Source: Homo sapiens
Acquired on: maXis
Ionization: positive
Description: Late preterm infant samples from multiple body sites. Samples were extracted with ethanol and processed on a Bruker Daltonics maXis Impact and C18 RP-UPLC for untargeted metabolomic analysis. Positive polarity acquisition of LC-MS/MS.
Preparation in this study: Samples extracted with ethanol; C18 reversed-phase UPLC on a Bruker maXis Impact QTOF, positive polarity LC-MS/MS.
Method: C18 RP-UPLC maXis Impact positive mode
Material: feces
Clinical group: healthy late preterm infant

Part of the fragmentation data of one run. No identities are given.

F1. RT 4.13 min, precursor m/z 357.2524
84.085	999
91.058	91
105.037	280
105.074	124
119.090	76
121.071	71
123.086	86
129.107	587
130.091	787
133.107	108
147.121	604
148.124	78
163.081	303
165.132	107
175.118	99
193.130	162
321.228	342
357.254	205

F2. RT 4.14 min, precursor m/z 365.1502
95.064	68
110.076	999
111.080	98
121.071	58
123.084	77
135.048	60
147.123	130
149.066	104
156.082	346
302.200	320
303.204	56
348.207	66
349.210	113
349.258	73
351.274	57
363.188	163
363.224	92
365.150	357

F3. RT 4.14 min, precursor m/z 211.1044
77.043	64
93.075	37
95.053	103
105.038	999
105.073	37
106.041	68
149.066	519
150.069	40

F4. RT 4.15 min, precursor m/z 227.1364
79.058	559
81.075	369
91.058	488
93.074	999
95.053	417
95.089	842
105.041	338
105.074	261
107.053	301
107.090	733
117.074	367
119.090	208
121.070	303
133.106	166
135.122	725
145.107	807
149.066	353
163.118	736

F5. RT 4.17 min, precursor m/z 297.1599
81.075	104
93.074	55
95.054	69
105.048	72
105.075	224
107.053	508
107.090	63
109.068	129
123.121	74
133.069	999
134.071	54
163.117	80
197.020	163
211.067	56
215.031	219
281.232	56
295.168	81
295.198	77

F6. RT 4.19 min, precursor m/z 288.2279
85.033	999
127.116	53
129.084	34
144.107	131
229.151	107
288.228	183

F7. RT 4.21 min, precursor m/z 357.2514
84.085	999
105.037	63
129.107	113
130.091	779
131.093	62
133.106	118
137.066	40
147.120	321
163.083	41
165.135	51
175.119	48
193.129	114
275.222	101
276.205	44
293.234	164
321.230	78
339.241	53
357.252	88

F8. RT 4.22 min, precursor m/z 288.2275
85.032	999
93.072	36
109.106	60
133.104	41
135.087	37
144.108	107
185.089	41
229.150	53
247.099	94
288.230	160

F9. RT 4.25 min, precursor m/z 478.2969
133.091	138
135.085	999
137.065	207
197.138	194
209.138	353
210.145	159
213.169	139
223.154	389
233.087	189
241.167	271
247.093	181
265.151	197
299.149	335
331.218	915
332.219	333
349.232	468
475.266	191
475.338	166

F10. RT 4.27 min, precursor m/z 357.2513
84.084	999
105.038	95
129.107	233
130.091	836
131.093	69
138.133	61
147.121	210
150.096	63
163.083	104
165.106	62
193.128	91
248.209	111
258.197	55
275.221	316
293.232	429
294.230	67
321.227	137
339.237	79

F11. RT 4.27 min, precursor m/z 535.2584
85.032	218
97.032	228
121.106	146
127.043	278
133.106	234
145.055	440
147.122	571
148.125	129
165.134	258
175.118	188
193.129	999
194.133	172
211.142	294
323.195	144
357.256	438
358.256	107
377.148	127
533.301	181

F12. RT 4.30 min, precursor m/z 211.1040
77.042	64
81.074	34
95.053	139
105.038	999
105.073	51
106.045	38
149.065	514
168.001	40

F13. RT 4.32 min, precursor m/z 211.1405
77.041	56
95.053	143
105.038	999
105.073	32
106.040	71
149.065	457
150.069	48

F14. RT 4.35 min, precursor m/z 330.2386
95.090	35
105.037	257
125.064	127
127.117	74
135.121	35
145.105	32
149.065	999
150.068	77
155.111	34
163.119	46
181.130	38
191.114	73
209.125	298
210.127	42
295.199	34

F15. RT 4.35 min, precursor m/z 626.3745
126.059	490
127.063	32
138.060	373
139.062	35
144.071	111
168.072	225
186.082	268
204.094	999
205.096	72
623.054	172
624.057	50

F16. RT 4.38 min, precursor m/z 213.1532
77.043	30
79.059	43
95.053	128
105.038	999
106.040	111
149.064	450
150.068	75

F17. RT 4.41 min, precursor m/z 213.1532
77.041	50
95.052	119
105.038	999
106.040	91
149.064	538
150.068	86

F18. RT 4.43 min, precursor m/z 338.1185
84.084	230
95.089	405
105.037	327
107.050	257
133.104	323
135.083	289
149.064	250
165.142	245
167.074	230
215.029	599
287.127	262
291.122	247
303.251	223
321.224	279
335.199	252
336.198	677
336.267	325
338.118	999

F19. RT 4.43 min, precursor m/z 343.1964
95.052	65
105.037	999
107.089	80
109.068	67
109.106	84
121.106	73
131.092	71
133.066	118
133.106	117
137.102	84
147.120	86
163.081	893
163.116	64
164.085	158
165.132	110
193.127	167
262.152	72
287.127	96

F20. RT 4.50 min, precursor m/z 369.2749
81.073	295
93.072	242
95.088	245
105.073	343
107.089	265
109.104	275
111.084	234
119.089	242
133.106	300
135.120	246
147.122	369
149.101	207
149.137	215
151.117	783
163.117	226
165.133	443
277.224	787
367.220	999

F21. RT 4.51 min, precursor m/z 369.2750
95.089	242
107.089	228
109.104	251
119.088	294
121.105	174
123.120	170
133.105	347
137.100	189
147.121	332
151.117	538
154.091	176
165.133	260
210.153	194
229.149	310
262.188	286
277.225	543
308.195	337
367.244	999

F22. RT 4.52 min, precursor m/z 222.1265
91.057	62
93.073	95
105.037	109
105.073	48
107.089	80
108.083	65
117.072	124
118.069	61
119.077	105
120.085	62
125.101	42
131.078	63
132.085	67
134.101	999
135.104	82
145.093	81
146.101	113
206.159	63

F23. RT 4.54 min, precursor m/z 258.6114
77.042	34
95.052	48
105.037	999
106.040	106
160.997	103
163.080	393
164.084	50
179.006	227
197.018	408
198.023	35
211.035	44
215.029	673
216.032	54
233.040	41

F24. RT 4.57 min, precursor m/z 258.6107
95.052	48
105.037	999
106.040	86
160.995	76
163.080	318
164.083	50
179.006	150
197.018	276
215.029	480
216.032	42
233.040	31

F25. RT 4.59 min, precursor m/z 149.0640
77.042	180
95.052	363
105.038	999
106.050	82
149.064	137

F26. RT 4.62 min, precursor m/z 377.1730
105.037	215
145.075	78
160.996	76
179.007	218
191.064	101
197.018	378
197.089	214
206.095	133
209.074	110
215.029	656
216.033	53
255.061	56
258.109	999
259.111	46
277.083	91
295.094	504
296.097	56
313.105	288

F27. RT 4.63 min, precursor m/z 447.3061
105.037	35
109.104	22
123.085	59
125.099	66
151.081	20
163.081	66
169.090	22
171.105	20
189.119	50
227.134	210
228.138	24
239.138	35
243.132	31
245.144	49
302.193	41
413.227	40
445.258	100
447.305	999

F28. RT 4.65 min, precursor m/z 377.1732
105.036	263
145.074	114
160.995	93
179.007	247
191.066	86
197.018	395
197.089	222
206.094	125
209.074	113
215.029	727
216.031	64
255.061	57
258.109	999
259.111	66
277.083	117
295.093	605
296.096	63
313.104	338

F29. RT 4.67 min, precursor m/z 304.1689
105.037	341
160.995	121
179.006	320
191.066	204
197.018	625
209.076	119
215.029	999
216.032	101
217.084	85
229.079	127
231.096	274
247.092	291
251.102	177
269.114	635
271.126	126
287.126	703
288.127	111
295.093	127

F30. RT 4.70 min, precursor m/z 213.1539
67.056	73
77.043	85
79.058	261
81.073	375
91.057	252
93.072	217
95.052	130
95.088	166
105.038	999
105.073	148
106.040	99
107.087	211
117.073	84
121.103	75
131.088	128
133.104	103
149.064	483
150.067	87
